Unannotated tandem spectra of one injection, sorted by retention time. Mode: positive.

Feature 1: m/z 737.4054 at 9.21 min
{"mz_values": [302.1344,661.3887,661.8895,662.3508,664.3967,665.3995,666.4030,699.3946,699.8961,737.4031],
 "intensity_values": [6,7,6,5,100,30,6,7,6,6]}

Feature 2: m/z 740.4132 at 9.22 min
{"mz_values": [313.1651,448.2460,449.2497,528.3456,529.3480,661.8907,664.3974,665.4002,666.4052,740.4124],
 "intensity_values": [2,16,4,5,2,2,92,43,9,100]}

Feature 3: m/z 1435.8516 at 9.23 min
{"mz_values": [379.2634,387.2325,405.2426,423.2532,424.2560,642.4152,686.4041,718.4308,719.4339,1435.8534],
 "intensity_values": [15,13,28,56,17,20,29,100,44,28]}

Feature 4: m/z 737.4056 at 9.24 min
{"mz_values": [302.1357,661.3895,661.8906,662.3544,664.3974,665.4005,666.4012,699.3959,699.8989,700.3962],
 "intensity_values": [5,7,6,5,100,30,5,5,7,4]}

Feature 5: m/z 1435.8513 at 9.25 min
{"mz_values": [379.2631,405.2422,423.2527,424.2560,642.4155,686.4054,687.4081,718.4308,719.4342,1435.8540],
 "intensity_values": [16,27,60,16,21,28,12,100,45,28]}

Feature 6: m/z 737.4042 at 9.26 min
{"mz_values": [340.6848,661.3876,661.8909,662.3541,664.3967,665.4006,666.4038,699.3947,699.8987,737.4016],
 "intensity_values": [7,11,9,8,100,35,6,10,9,7]}

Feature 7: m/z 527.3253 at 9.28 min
{"mz_values": [173.0824,256.1687,257.1721,258.1743,272.1634,273.1673],
 "intensity_values": [1,100,17,1,59,10]}

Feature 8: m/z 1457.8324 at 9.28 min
{"mz_values": [664.3965,665.3997,718.4306,740.4117,741.4147,742.4176,743.4211,1457.8302],
 "intensity_values": [5,2,1,100,47,10,2,18]}

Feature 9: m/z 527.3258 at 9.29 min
{"mz_values": [173.0827,256.1692,257.1725,258.1758,272.1642,273.1676],
 "intensity_values": [1,100,17,1,57,10]}

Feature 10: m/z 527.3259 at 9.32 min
{"mz_values": [173.0833,256.1693,257.1727,258.1754,272.1641,273.1676],
 "intensity_values": [2,100,17,1,58,9]}

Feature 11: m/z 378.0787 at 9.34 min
{"mz_values": [261.0600,267.0801,272.0522,273.0554,300.0471,317.0502,318.0532,360.0682,361.0728,378.0786],
 "intensity_values": [11,7,99,21,23,32,7,27,6,100]}

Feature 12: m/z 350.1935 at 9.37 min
{"mz_values": [91.0545,95.0860,117.0694,142.0473,143.0862,157.1006,185.1328,334.0542,335.0620,350.1936],
 "intensity_values": [10,6,8,13,7,10,6,14,17,100]}

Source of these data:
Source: Burkholderia
MS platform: impact
Preparation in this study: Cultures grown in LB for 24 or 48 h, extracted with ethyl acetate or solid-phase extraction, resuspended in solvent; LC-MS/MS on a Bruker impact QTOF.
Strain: Burkholderia multivorans CF-1
Time: 48 h
Medium: LB
Extract: solid-phase extraction
Dataset: Burkholderia trimethoprim LB
Keywords: Burkholderia, Trimethoprim
